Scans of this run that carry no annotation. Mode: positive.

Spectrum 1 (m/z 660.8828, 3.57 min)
[197.1077, 29]
[199.0867, 27]
[227.0844, 48]
[229.0999, 19]
[296.1840, 38]
[342.1711, 18]
[344.1716, 100]
[345.1750, 20]
[395.2570, 17]
[583.3228, 33]

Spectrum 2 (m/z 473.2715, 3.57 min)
[118.0345, 31]
[174.1044, 90]
[175.1084, 15]
[215.0997, 58]
[215.1177, 60]
[231.1312, 100]
[232.1344, 20]
[243.0963, 11]
[259.1283, 50]
[360.1818, 44]

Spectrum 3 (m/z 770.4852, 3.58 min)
[197.1072, 6]
[199.1233, 9]
[211.1245, 6]
[217.1142, 6]
[229.1367, 9]
[245.1108, 8]
[360.1819, 6]
[376.2155, 13]
[473.2711, 100]
[474.2755, 28]

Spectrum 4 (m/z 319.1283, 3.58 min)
[108.0239, 43]
[146.0084, 63]
[148.0240, 12]
[163.0367, 56]
[164.0213, 16]
[231.1056, 86]
[233.1218, 16]
[277.1149, 100]
[278.1184, 12]
[319.1285, 20]

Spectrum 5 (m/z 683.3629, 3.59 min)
[86.0606, 10]
[116.0400, 8]
[183.1274, 9]
[213.0680, 11]
[229.1373, 18]
[230.0956, 100]
[231.0982, 14]
[263.1239, 9]
[355.1762, 12]
[360.1837, 14]

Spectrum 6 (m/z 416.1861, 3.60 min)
[116.0401, 42]
[135.0386, 35]
[146.0083, 19]
[163.0368, 24]
[205.0519, 18]
[212.1089, 26]
[231.1062, 100]
[232.1094, 16]
[273.1200, 52]
[416.1864, 24]

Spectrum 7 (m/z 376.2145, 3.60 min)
[91.0195, 7]
[106.0331, 31]
[118.0350, 20]
[174.1044, 100]
[175.1075, 15]
[217.1145, 30]
[231.1311, 26]
[259.1287, 6]
[263.1235, 44]
[264.1276, 9]

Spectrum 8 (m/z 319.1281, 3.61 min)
[108.0238, 44]
[146.0084, 66]
[163.0372, 44]
[164.0220, 14]
[231.1062, 84]
[233.1207, 18]
[277.1153, 100]
[278.1183, 10]
[301.0857, 23]
[319.1284, 20]

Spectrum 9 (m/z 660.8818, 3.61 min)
[197.1076, 22]
[227.0852, 25]
[229.1368, 31]
[245.0970, 100]
[296.1843, 25]
[342.1703, 28]
[344.1715, 46]
[455.2596, 27]
[583.3222, 46]
[584.3267, 21]

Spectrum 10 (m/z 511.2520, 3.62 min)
[70.0267, 4]
[130.0366, 14]
[227.0997, 100]
[228.1029, 18]
[229.1363, 8]
[255.0969, 78]
[256.1002, 17]
[283.0936, 18]

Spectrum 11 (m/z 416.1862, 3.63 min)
[116.0399, 42]
[135.0387, 34]
[146.0081, 19]
[163.0365, 22]
[212.1078, 23]
[231.1061, 100]
[238.0803, 26]
[239.0833, 20]
[273.1198, 58]
[416.1854, 25]

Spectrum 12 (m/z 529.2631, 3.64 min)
[130.0365, 8]
[227.0997, 86]
[228.1032, 15]
[229.1364, 12]
[255.0968, 100]
[256.1000, 21]
[283.0938, 26]
[284.0967, 6]

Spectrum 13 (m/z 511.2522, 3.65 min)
[130.0363, 16]
[227.0999, 100]
[228.1033, 18]
[229.1368, 8]
[255.0968, 77]
[256.1001, 16]
[267.0733, 8]
[268.0573, 18]
[283.0940, 17]
[335.1391, 12]

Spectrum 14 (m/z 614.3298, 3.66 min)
[116.0400, 19]
[183.1271, 48]
[211.1241, 41]
[229.1358, 20]
[259.1032, 49]
[261.1191, 100]
[262.1224, 18]
[289.1161, 41]
[326.1956, 15]
[611.3168, 20]

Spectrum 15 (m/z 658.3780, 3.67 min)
[116.0398, 24]
[183.1264, 16]
[211.1257, 14]
[217.1139, 11]
[229.1372, 38]
[245.0975, 100]
[246.1008, 14]
[342.1702, 21]
[455.2605, 19]
[583.3228, 33]

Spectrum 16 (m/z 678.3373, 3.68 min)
[116.0399, 11]
[183.1269, 49]
[211.1244, 48]
[229.1369, 10]
[258.0461, 20]
[325.1299, 100]
[326.1327, 20]
[326.1962, 20]
[353.1261, 51]
[354.1290, 12]

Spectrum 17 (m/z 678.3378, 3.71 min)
[116.0399, 12]
[183.1268, 54]
[211.1244, 47]
[229.1367, 12]
[258.0466, 21]
[325.1299, 100]
[326.1329, 19]
[326.1959, 20]
[353.1260, 48]
[354.1291, 12]

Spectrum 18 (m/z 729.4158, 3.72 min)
[199.0877, 20]
[200.1187, 44]
[227.0845, 44]
[229.1365, 22]
[342.1708, 27]
[344.1711, 100]
[455.2594, 23]
[583.3235, 78]
[584.3257, 28]
[638.3517, 25]

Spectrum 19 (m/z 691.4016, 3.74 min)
[183.1274, 45]
[211.1248, 71]
[227.0851, 52]
[229.1368, 47]
[326.1971, 62]
[342.1709, 41]
[344.1715, 100]
[363.1929, 48]
[455.2605, 41]
[583.3244, 90]

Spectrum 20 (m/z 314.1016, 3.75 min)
[140.0217, 5]
[167.0364, 68]
[168.0391, 8]
[185.0490, 100]
[186.0516, 11]
[195.0342, 9]
[213.0465, 29]
[214.0499, 5]
[250.0805, 12]
[268.0929, 13]

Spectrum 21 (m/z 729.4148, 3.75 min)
[116.0391, 38]
[199.0868, 41]
[211.1245, 42]
[227.0837, 58]
[229.1364, 70]
[244.1118, 33]
[326.1949, 45]
[344.1722, 100]
[455.2601, 35]
[583.3220, 85]

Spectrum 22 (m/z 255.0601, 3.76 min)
[154.0394, 21]
[181.0536, 100]
[182.0557, 12]
[209.0511, 55]
[210.0546, 7]
[227.0633, 78]
[228.0656, 10]

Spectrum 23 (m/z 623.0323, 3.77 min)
[183.1266, 21]
[273.1204, 32]
[301.1164, 19]
[393.9630, 21]
[455.9834, 19]
[475.9901, 22]
[477.9851, 37]
[540.0037, 100]
[558.0153, 30]
[623.0319, 95]

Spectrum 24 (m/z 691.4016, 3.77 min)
[183.1267, 52]
[211.1248, 100]
[222.1058, 29]
[229.1366, 44]
[250.1029, 86]
[326.1960, 79]
[363.1939, 90]
[573.3383, 45]
[688.4039, 56]
[689.4046, 31]

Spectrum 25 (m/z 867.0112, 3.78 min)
[229.1365, 13]
[244.1122, 7]
[326.1949, 8]
[342.1698, 8]
[344.1718, 14]
[360.1834, 9]
[376.2154, 9]
[473.2718, 100]
[474.2751, 28]
[638.3483, 7]

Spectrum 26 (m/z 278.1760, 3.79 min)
[91.0195, 48]
[105.0376, 56]
[117.0393, 64]
[155.0600, 34]
[179.0624, 33]
[191.0639, 100]
[204.0726, 33]
[205.0806, 51]
[218.0898, 69]
[233.1146, 66]

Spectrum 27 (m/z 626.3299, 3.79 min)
[183.1268, 53]
[206.0360, 12]
[211.1245, 42]
[273.1200, 100]
[274.1232, 17]
[301.1169, 57]
[302.1198, 11]
[326.1960, 14]
[398.1747, 16]
[623.0321, 21]

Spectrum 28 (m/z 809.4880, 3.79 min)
[229.1367, 10]
[244.1129, 7]
[245.1047, 7]
[326.1967, 7]
[342.1714, 6]
[360.1814, 11]
[376.2149, 9]
[473.2717, 100]
[474.2743, 29]
[475.2761, 7]

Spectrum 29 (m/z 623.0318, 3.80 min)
[183.1268, 55]
[211.1242, 42]
[273.1202, 100]
[274.1234, 13]
[301.1170, 59]
[326.1962, 16]
[398.1751, 17]
[477.9847, 13]
[540.0040, 37]
[623.0319, 37]

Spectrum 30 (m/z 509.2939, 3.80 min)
[70.0265, 60]
[116.0404, 45]
[120.0520, 24]
[156.0766, 30]
[183.1263, 21]
[229.1358, 22]
[273.1204, 88]
[281.1346, 100]
[282.1406, 23]
[301.1138, 22]

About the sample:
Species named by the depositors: Skin microbe isolates
Instrument: impact HD
Sample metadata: setting: human skin isolate; medium: TSB; material: culture extract of skin isolate; extract: SPE HLB, 100% MeOH elution
Study: Human Skin Microbiome Isolates
